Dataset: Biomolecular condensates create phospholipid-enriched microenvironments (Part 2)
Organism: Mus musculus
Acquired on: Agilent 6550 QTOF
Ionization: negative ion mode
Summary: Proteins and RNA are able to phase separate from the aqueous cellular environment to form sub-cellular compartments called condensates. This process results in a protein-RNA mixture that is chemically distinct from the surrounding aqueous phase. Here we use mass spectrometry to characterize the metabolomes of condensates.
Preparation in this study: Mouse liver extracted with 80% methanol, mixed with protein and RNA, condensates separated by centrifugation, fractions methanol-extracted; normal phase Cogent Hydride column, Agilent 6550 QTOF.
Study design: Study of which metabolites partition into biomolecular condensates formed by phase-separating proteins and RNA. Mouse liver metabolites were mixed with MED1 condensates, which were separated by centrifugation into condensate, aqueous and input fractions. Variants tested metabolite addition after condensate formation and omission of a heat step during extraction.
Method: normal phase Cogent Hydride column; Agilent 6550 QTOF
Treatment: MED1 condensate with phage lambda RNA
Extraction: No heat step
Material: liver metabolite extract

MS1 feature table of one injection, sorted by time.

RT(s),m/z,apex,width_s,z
565,703.009,1.6e4,14,-
565,469.010,1.3e4,23,-
565,318.006,1.0e4,10,-
566,253.915,3.2e4,31,-
566,317.032,1.5e4,11,-
567,330.894,2.1e4,30,-
567,259.003,1.3e4,32,-
567,337.050,1.2e4,5,-
567,447.022,1.1e4,10,-
568,699.009,3.3e4,12,1
568,610.075,2.1e4,14,-
568,732.974,1.4e4,12,-
568,272.055,1.2e4,5,-
568,987.097,1.0e4,6,-
569,1045.021,1.9e4,9,1
569,370.986,1.8e4,19,-
569,180.990,1.5e4,32,-
569,1043.025,1.4e4,7,-
569,643.088,1.3e4,8,-
569,426.988,1.2e4,14,-
569,989.093,1.0e4,4,-
570,717.000,1.4e4,11,-
570,202.998,1.2e4,30,-
570,520.982,1.2e4,10,-
570,343.004,1.2e4,12,-
570,661.063,1.2e4,15,-
570,734.973,1.1e4,9,-
570,719.000,1.1e4,9,-
571,304.065,1.9e4,10,-
571,196.904,1.8e4,31,-
571,119.035,1.5e4,32,-
571,374.899,1.1e4,20,-
572,368.991,3.6e4,16,-
572,173.959,3.4e4,34,-
572,386.957,3.1e4,19,-
572,156.999,1.9e4,34,-
572,607.133,1.6e4,29,-
572,424.988,1.4e4,11,-
572,346.003,1.4e4,24,-
572,305.003,1.2e4,12,-
572,136.992,1.2e4,31,-
572,192.912,1.2e4,31,-
572,528.956,1.1e4,9,-
572,323.016,9.3e3,6,-
573,275.052,1.6e4,15,-
573,294.987,1.5e4,38,-
573,337.040,1.4e4,7,-
573,520.974,1.2e4,12,-
573,353.054,1.1e4,6,-
573,296.923,1.0e4,21,-
574,169.017,4.3e4,123,-
574,562.919,1.1e4,5,-
575,542.951,3.8e4,13,-
575,294.944,2.2e4,41,-
575,544.948,2.1e4,13,-
575,352.053,2.0e4,28,-
575,330.094,1.9e4,7,-
575,331.072,1.8e4,6,-
575,234.994,1.6e4,33,-
575,604.065,1.5e4,28,-
575,235.923,1.4e4,30,-
575,131.043,1.4e4,8,-
575,413.020,1.1e4,20,-
575,113.926,1.1e4,30,-
575,295.890,1.1e4,6,-
576,632.087,2.0e4,23,-
576,370.062,1.7e4,20,-
576,235.046,1.7e4,6,-
576,447.031,1.4e4,10,-
576,435.083,1.3e4,31,-
576,290.006,1.3e4,13,-
577,255.233,3.4e4,97,-
577,247.941,2.8e4,46,-
577,39.004,1.9e4,39,-
577,373.009,1.7e4,30,-
577,202.946,1.6e4,30,-
577,349.920,1.3e4,8,-
577,572.075,1.3e4,28,-
578,350.915,4.3e4,12,-
578,430.835,2.9e4,9,-
578,306.962,2.5e4,43,-
578,258.922,2.2e4,13,-
578,352.858,2.1e4,11,-
578,338.008,2.1e4,21,-
578,335.902,2.0e4,10,-
578,474.843,1.9e4,6,-
578,324.918,1.7e4,28,-
578,396.866,1.6e4,7,-
578,208.934,1.5e4,9,-
578,378.098,1.4e4,4,-
578,320.993,1.3e4,20,-
578,331.024,1.3e4,7,-
578,412.825,1.2e4,5,-
578,352.914,1.1e4,6,-
578,370.000,1.1e4,4,-
579,329.038,4.2e4,12,-
579,157.062,3.4e4,9,-
579,94.981,3.0e4,96,-
579,176.057,2.5e4,29,-
579,306.908,2.0e4,14,-
